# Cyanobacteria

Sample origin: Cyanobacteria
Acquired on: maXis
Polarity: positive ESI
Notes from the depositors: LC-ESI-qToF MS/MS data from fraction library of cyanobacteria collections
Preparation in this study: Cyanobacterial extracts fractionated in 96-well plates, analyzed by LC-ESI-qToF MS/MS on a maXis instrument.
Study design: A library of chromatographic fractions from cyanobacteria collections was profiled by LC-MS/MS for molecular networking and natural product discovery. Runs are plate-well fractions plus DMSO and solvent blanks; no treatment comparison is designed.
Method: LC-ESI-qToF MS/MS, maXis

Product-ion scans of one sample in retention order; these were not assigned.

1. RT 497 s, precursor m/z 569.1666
{"peaks": [[48.964, 572], [140.072, 418], [170.089, 427], [226.949, 999], [236.132, 427], [242.117, 418], [251.073, 436], [282.911, 418], [313.160, 472], [339.153, 418], [345.178, 481], [350.687, 491], [430.918, 536], [455.295, 463], [467.543, 445], [475.258, 445], [497.347, 509], [498.893, 454], [508.952, 409], [515.926, 409], [562.304, 409], [567.478, 463]]}

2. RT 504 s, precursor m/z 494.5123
{"peaks": [[106.070, 600], [166.075, 666], [181.078, 666], [205.118, 573], [220.936, 733], [223.104, 706], [242.280, 653], [258.115, 866], [288.919, 666], [295.116, 600], [295.160, 666], [318.209, 639], [322.754, 586], [385.070, 626], [390.650, 693], [393.862, 626], [413.188, 586], [423.887, 972], [427.192, 600], [455.316, 600], [492.547, 999], [492.596, 653]]}

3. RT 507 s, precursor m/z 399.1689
{"peaks": [[109.102, 644], [210.078, 513], [220.002, 631], [245.981, 513], [279.783, 526], [300.149, 999], [301.242, 684], [306.884, 579], [333.114, 539], [333.150, 526], [353.681, 736], [353.913, 605], [354.227, 907], [358.823, 605], [360.189, 631], [370.136, 552], [370.373, 605], [373.263, 592], [375.161, 684], [396.885, 566], [397.186, 526], [397.240, 789]]}

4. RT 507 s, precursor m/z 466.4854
{"peaks": [[191.102, 734], [233.975, 754], [242.284, 897], [242.826, 999], [253.135, 836], [262.923, 836], [271.268, 775], [293.174, 714], [293.204, 734], [307.191, 897], [317.208, 897], [399.205, 673], [400.322, 836], [421.824, 938], [423.328, 754], [454.288, 754], [464.876, 734]]}

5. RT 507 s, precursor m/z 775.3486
{"peaks": [[153.899, 61], [158.959, 45], [226.954, 53], [347.273, 53], [349.197, 45], [371.167, 45], [371.424, 56], [377.341, 52], [384.230, 48], [387.142, 51], [398.270, 49], [399.211, 999], [399.273, 60], [400.213, 207], [401.205, 118], [402.207, 51], [439.152, 47], [439.294, 46], [446.375, 47], [499.158, 59], [683.813, 47], [773.426, 48]]}

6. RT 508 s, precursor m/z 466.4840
{"peaks": [[128.898, 424], [137.055, 396], [143.131, 433], [181.083, 405], [189.001, 433], [199.090, 414], [207.138, 537], [208.104, 414], [214.077, 396], [216.001, 556], [233.166, 396], [242.285, 999], [253.845, 443], [265.063, 471], [315.128, 414], [367.221, 443], [399.836, 584], [400.059, 462], [401.154, 462], [413.807, 424], [461.822, 490], [463.813, 452]]}

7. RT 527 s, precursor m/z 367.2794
{"peaks": [[50.018, 851], [119.086, 802], [190.874, 916], [191.906, 884], [207.141, 999], [220.114, 786], [262.858, 851], [267.756, 720], [268.903, 688], [272.794, 786], [282.061, 884], [283.232, 982], [286.301, 868], [301.209, 786], [302.220, 769], [303.174, 900], [310.313, 737], [341.284, 753], [348.732, 769], [356.828, 737], [365.255, 769], [365.323, 851]]}

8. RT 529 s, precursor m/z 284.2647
{"peaks": [[100.071, 547], [102.093, 807], [113.132, 575], [116.108, 643], [124.106, 670], [155.168, 616], [200.200, 999], [203.977, 547], [207.135, 561], [209.182, 698], [215.028, 561], [221.146, 684], [222.233, 780], [237.179, 561], [239.979, 657], [240.979, 575], [241.074, 616], [241.118, 670], [261.940, 876], [261.994, 588], [282.251, 561], [282.281, 944]]}

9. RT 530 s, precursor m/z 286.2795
{"peaks": [[97.066, 43], [113.134, 34], [121.836, 45], [125.093, 34], [138.049, 37], [158.152, 40], [166.154, 39], [173.105, 31], [180.027, 39], [220.940, 81], [235.023, 31], [241.152, 37], [250.106, 40], [254.921, 51], [257.147, 46], [260.261, 32], [263.030, 37], [265.255, 40], [268.298, 34], [271.085, 30], [284.003, 46], [284.297, 999]]}

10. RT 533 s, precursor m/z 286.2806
{"peaks": [[66.945, 336], [97.099, 210], [98.092, 229], [100.956, 243], [102.095, 224], [110.117, 187], [115.966, 205], [127.148, 191], [128.111, 201], [144.118, 224], [158.924, 191], [187.090, 252], [188.082, 229], [189.951, 219], [205.012, 252], [218.267, 215], [220.930, 205], [233.853, 182], [235.206, 261], [247.925, 233], [251.072, 243], [284.296, 999]]}

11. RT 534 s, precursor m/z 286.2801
{"peaks": [[135.116, 120], [139.112, 114], [154.121, 109], [175.108, 111], [182.137, 150], [217.233, 117], [220.941, 92], [225.771, 175], [240.892, 128], [242.845, 106], [256.996, 145], [284.294, 999]]}

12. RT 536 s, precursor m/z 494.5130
{"peaks": [[158.963, 283], [183.037, 361], [193.085, 277], [226.950, 584], [242.283, 500], [269.138, 301], [270.314, 283], [284.116, 271], [288.918, 999], [321.161, 277], [328.968, 271], [339.866, 289], [356.898, 319], [361.291, 385], [362.920, 307], [403.013, 265], [424.914, 295], [459.302, 265], [490.750, 265], [492.549, 632], [492.833, 271], [494.513, 512]]}

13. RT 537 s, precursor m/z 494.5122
{"peaks": [[109.862, 235], [136.050, 229], [142.114, 322], [185.133, 257], [198.077, 251], [226.909, 311], [226.951, 295], [242.286, 268], [269.141, 251], [270.209, 295], [270.314, 415], [279.157, 229], [288.921, 699], [363.212, 295], [368.327, 246], [381.300, 999], [382.304, 420], [385.310, 235], [428.775, 278], [482.808, 246], [490.375, 393], [492.365, 322]]}

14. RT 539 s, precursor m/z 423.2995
{"peaks": [[121.109, 433], [157.100, 433], [173.131, 433], [204.930, 626], [216.931, 445], [239.301, 542], [258.924, 614], [267.274, 469], [278.041, 482], [288.921, 999], [289.911, 458], [300.762, 626], [311.187, 590], [313.275, 458], [318.087, 747], [326.188, 674], [356.166, 494], [357.907, 650], [398.861, 482], [405.422, 494], [421.326, 506], [421.358, 506]]}

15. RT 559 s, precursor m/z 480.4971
{"peaks": [[112.122, 637], [138.012, 811], [140.961, 594], [158.959, 579], [176.970, 724], [193.082, 608], [227.945, 579], [241.269, 565], [283.078, 753], [321.212, 565], [322.172, 666], [322.869, 680], [343.140, 724], [349.204, 666], [357.215, 651], [365.172, 608], [367.004, 579], [385.245, 623], [398.381, 579], [419.168, 680], [439.310, 999], [457.935, 709]]}

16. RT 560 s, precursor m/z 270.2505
{"peaks": [[135.052, 883], [156.118, 883], [188.903, 697], [241.835, 976], [268.121, 930], [268.161, 999], [268.256, 604]]}

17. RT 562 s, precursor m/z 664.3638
{"peaks": [[181.097, 606], [226.950, 923], [237.148, 582], [254.880, 619], [313.009, 594], [362.930, 556], [387.088, 531], [402.312, 569], [418.277, 556], [430.914, 784], [437.261, 543], [498.901, 594], [542.275, 543], [608.389, 821], [617.439, 556], [623.372, 619], [629.388, 708], [629.553, 569], [640.374, 619], [661.438, 721], [661.478, 582], [662.463, 999]]}

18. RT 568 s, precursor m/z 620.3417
{"peaks": [[177.111, 775], [189.086, 641], [197.057, 656], [226.955, 552], [229.158, 761], [260.130, 626], [290.082, 626], [292.140, 656], [311.195, 596], [350.952, 880], [362.933, 999], [384.372, 835], [405.179, 552], [416.870, 537], [497.792, 582], [553.806, 656], [553.843, 671], [577.750, 626], [596.424, 806], [617.423, 761], [617.504, 671], [618.428, 865]]}

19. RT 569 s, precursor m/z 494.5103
{"peaks": [[158.966, 755], [189.004, 322], [219.170, 574], [226.953, 999], [242.283, 401], [264.132, 354], [270.321, 370], [288.926, 574], [291.915, 346], [293.134, 346], [335.178, 661], [356.914, 401], [357.144, 606], [362.923, 511], [381.302, 378], [410.133, 527], [425.139, 322], [430.923, 409], [442.044, 393], [451.254, 338], [463.776, 401], [494.516, 630]]}

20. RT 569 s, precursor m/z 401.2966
{"peaks": [[95.092, 520], [107.092, 500], [119.088, 416], [145.100, 500], [146.104, 541], [147.120, 770], [159.118, 864], [160.118, 500], [167.180, 468], [189.166, 447], [200.951, 999], [213.166, 510], [229.155, 458], [253.206, 624], [256.194, 447], [257.224, 551], [259.210, 468], [323.263, 489], [365.316, 437], [383.331, 427], [391.060, 500], [399.305, 468]]}

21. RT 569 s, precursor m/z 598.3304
{"peaks": [[133.066, 932], [133.087, 799], [152.946, 666], [226.955, 716], [265.103, 766], [269.296, 683], [277.953, 699], [284.124, 633], [301.198, 666], [306.890, 699], [346.167, 999], [389.908, 683], [397.263, 666], [430.914, 616], [489.290, 616], [529.328, 749], [533.355, 616], [545.929, 699], [575.924, 633], [587.414, 666], [596.414, 699], [596.628, 633]]}

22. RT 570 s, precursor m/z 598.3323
{"peaks": [[128.952, 404], [158.964, 656], [210.122, 373], [226.953, 424], [282.115, 424], [301.146, 515], [314.270, 384], [336.176, 404], [339.149, 535], [362.919, 495], [414.808, 474], [429.180, 414], [473.316, 394], [537.014, 394], [549.304, 495], [554.868, 414], [562.884, 454], [587.905, 484], [595.291, 999], [595.329, 394], [595.395, 515], [596.427, 464]]}

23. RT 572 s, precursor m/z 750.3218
{"peaks": [[209.143, 81], [216.935, 83], [226.960, 74], [285.858, 74], [317.064, 74], [531.528, 91], [548.550, 74], [551.275, 78], [612.884, 78], [694.358, 103], [695.346, 84], [707.771, 98], [709.381, 999], [710.384, 547], [710.504, 89], [711.376, 349], [712.385, 121], [713.398, 107], [724.728, 99], [746.856, 81], [748.055, 79], [748.551, 76]]}

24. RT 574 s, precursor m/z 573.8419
{"peaks": [[102.072, 999], [213.221, 720], [265.133, 737], [272.950, 786], [301.223, 835], [314.236, 852], [358.275, 704], [362.919, 655], [363.214, 672], [371.162, 917], [390.274, 770], [435.235, 655], [437.209, 737], [439.258, 737], [466.782, 655], [477.200, 704], [486.386, 770], [530.373, 835], [540.818, 704], [557.414, 655], [563.529, 835], [571.859, 770]]}

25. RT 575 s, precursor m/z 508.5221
{"peaks": [[158.962, 571], [226.952, 724], [237.060, 408], [256.267, 764], [263.912, 438], [284.303, 571], [285.297, 846], [297.220, 489], [308.897, 448], [323.160, 428], [353.825, 418], [368.925, 459], [371.163, 612], [380.858, 489], [394.895, 428], [464.308, 428], [468.399, 489], [473.331, 459], [474.791, 448], [477.283, 438], [477.857, 469], [506.568, 999]]}

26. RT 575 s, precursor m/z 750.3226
{"peaks": [[226.960, 122], [233.121, 73], [287.317, 78], [294.106, 65], [313.341, 75], [420.875, 75], [430.919, 75], [444.873, 81], [461.790, 67], [466.540, 71], [509.753, 82], [577.168, 87], [598.779, 67], [654.314, 94], [685.139, 73], [692.665, 67], [694.353, 128], [695.030, 85], [709.379, 999], [710.390, 417], [711.380, 380], [712.380, 138]]}

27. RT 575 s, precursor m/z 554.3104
{"peaks": [[160.890, 756], [177.127, 648], [178.119, 634], [209.080, 675], [211.119, 715], [226.958, 662], [271.144, 554], [279.146, 608], [303.160, 526], [352.901, 554], [357.228, 675], [393.220, 634], [417.241, 823], [491.389, 608], [508.559, 837], [510.972, 675], [518.339, 648], [523.306, 634], [543.389, 823], [544.397, 580], [551.326, 743], [552.398, 999]]}

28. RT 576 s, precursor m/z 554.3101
{"peaks": [[210.105, 324], [226.950, 377], [236.059, 377], [250.163, 368], [261.072, 342], [374.853, 386], [420.874, 342], [446.305, 438], [481.277, 368], [518.327, 403], [524.354, 614], [532.037, 403], [538.016, 377], [543.384, 377], [550.896, 386], [551.148, 438], [551.318, 377], [551.356, 999], [551.632, 447], [551.892, 447], [552.371, 465], [552.535, 368]]}

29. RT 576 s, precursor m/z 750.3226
{"peaks": [[181.049, 66], [197.018, 52], [226.955, 127], [286.194, 57], [343.226, 48], [365.230, 57], [379.309, 57], [439.157, 61], [447.318, 63], [593.836, 54], [635.429, 51], [653.325, 91], [666.730, 49], [693.349, 130], [694.370, 127], [707.051, 60], [708.078, 49], [709.382, 999], [710.383, 328], [711.383, 322], [712.381, 343], [713.383, 77]]}

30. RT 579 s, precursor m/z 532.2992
{"peaks": [[219.133, 230], [226.951, 341], [253.301, 211], [254.144, 264], [280.980, 191], [335.148, 214], [380.997, 169], [395.243, 211], [396.228, 214], [438.040, 176], [453.683, 211], [463.356, 199], [465.220, 276], [469.799, 184], [496.311, 226], [521.363, 375], [521.868, 348], [522.361, 199], [522.883, 222], [529.856, 314], [530.371, 184], [530.523, 999]]}
